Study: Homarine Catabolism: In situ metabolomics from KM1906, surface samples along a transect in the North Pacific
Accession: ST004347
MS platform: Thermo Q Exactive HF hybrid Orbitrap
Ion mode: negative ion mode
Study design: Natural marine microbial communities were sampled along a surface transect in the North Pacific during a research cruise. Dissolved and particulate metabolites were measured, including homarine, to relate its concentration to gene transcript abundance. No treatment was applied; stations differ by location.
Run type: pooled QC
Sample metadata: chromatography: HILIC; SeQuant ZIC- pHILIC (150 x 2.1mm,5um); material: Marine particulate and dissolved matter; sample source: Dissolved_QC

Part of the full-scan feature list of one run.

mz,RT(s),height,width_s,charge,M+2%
162.067,623,8.2e4,16,-,-
146.024,623,6.2e4,22,-,-
94.997,623,3.8e4,8,-,-
159.067,624,1.2e5,15,-,-
133.051,624,1.1e5,21,-,-
204.913,624,1.1e5,36,-,-
147.067,624,9.2e4,9,-,-
161.045,624,7.9e4,8,-,-
179.997,624,6.6e4,10,-,-
108.019,624,6.3e4,10,-,-
94.029,624,4.8e4,6,-,-
94.963,624,4.0e4,25,-,-
61.001,626,2.9e5,4,-,-
94.931,626,6.0e4,7,-,-
171.067,627,1.4e5,10,-,-
186.078,627,1.2e5,17,-,-
187.062,627,8.7e4,10,-,-
122.071,627,5.9e4,24,-,-
143.071,627,4.8e4,22,-,-
249.970,628,5.5e4,22,-,-
244.906,628,5.4e4,10,-,-
146.097,628,4.3e4,16,-,-
135.035,628,3.9e4,7,-,-
111.019,629,7.7e4,29,-,-
74.024,629,5.8e4,9,-,-
394.859,629,4.9e4,6,-,-
235.932,629,4.3e4,10,-,-
163.062,630,1.4e5,12,-,-
81.045,630,1.2e5,16,-,-
99.019,630,7.9e4,10,-,-
190.073,630,6.3e4,7,-,-
100.039,630,5.0e4,12,-,-
269.942,630,4.9e4,8,-,-
212.017,631,9.2e4,35,-,-
117.018,631,6.0e4,12,-,-
210.914,631,5.2e4,20,-,-
107.024,632,1.2e5,18,-,-
138.066,632,1.2e5,26,-,-
184.938,632,7.9e4,24,-,-
293.177,633,5.1e4,6,-,-
118.050,635,6.5e4,18,-,-
206.047,637,7.3e4,78,-,-
157.012,637,6.9e4,15,-,-
239.140,637,6.0e4,15,-,-
210.932,637,5.5e4,11,-,-
221.024,639,2.3e5,16,-,-
328.880,639,7.6e4,29,-,-
334.896,639,6.7e4,20,-,-
272.884,640,6.1e4,48,-,-
358.881,640,8.5e4,57,-,-
200.945,640,8.2e4,124,-,-
356.863,640,6.6e4,33,-,-
406.869,640,6.0e4,18,-,-
211.912,642,2.1e5,13,-,-
95.028,642,6.1e4,6,-,-
335.903,642,5.6e4,11,-,-
61.018,643,2.8e5,4,-,-
118.040,643,1.6e5,9,-,-
94.931,643,7.2e4,10,-,-
312.900,644,1.4e5,66,-,-
74.024,644,7.7e4,24,-,-
254.907,645,1.0e5,111,-,-
316.880,645,6.3e4,26,-,-
414.876,645,6.0e4,15,-,-
135.044,645,3.6e4,8,-,-
332.885,646,1.3e5,99,-,-
180.958,647,7.8e4,31,-,-
190.930,647,6.3e4,27,-,-
175.954,647,5.1e4,9,-,-
170.996,647,4.2e4,15,-,-
171.139,648,9.0e4,24,-,-
117.928,648,6.1e4,18,-,-
371.869,648,4.1e4,5,-,-
178.963,649,9.0e4,84,-,-
436.859,649,6.9e4,17,-,-
174.962,650,2.0e5,143,-,-
354.867,650,1.3e5,14,-,-
293.176,650,4.6e4,14,-,-
87.008,650,4.6e4,8,-,-
294.889,651,8.8e4,70,-,-
156.951,651,6.9e4,10,-,-
147.029,651,3.6e4,6,-,-
286.913,652,7.0e4,13,-,-
154.087,652,4.6e4,7,-,-
398.874,652,4.3e4,8,-,-
78.966,653,1.4e5,137,-,-
94.997,653,3.9e4,7,-,-
92.024,654,3.0e5,6,-,-
131.036,654,2.7e5,6,-,-
105.045,654,2.6e5,6,-,-
120.056,654,2.5e5,4,-,-
171.067,654,2.3e5,8,-,-
148.051,654,2.3e5,6,-,-
136.051,654,2.3e5,6,-,-
121.051,654,2.0e5,7,-,-
159.067,654,1.9e5,8,-,-
134.035,654,1.9e5,7,-,-
82.040,654,1.8e5,5,-,-
124.051,654,1.3e5,6,-,-
107.024,654,1.2e5,8,-,-
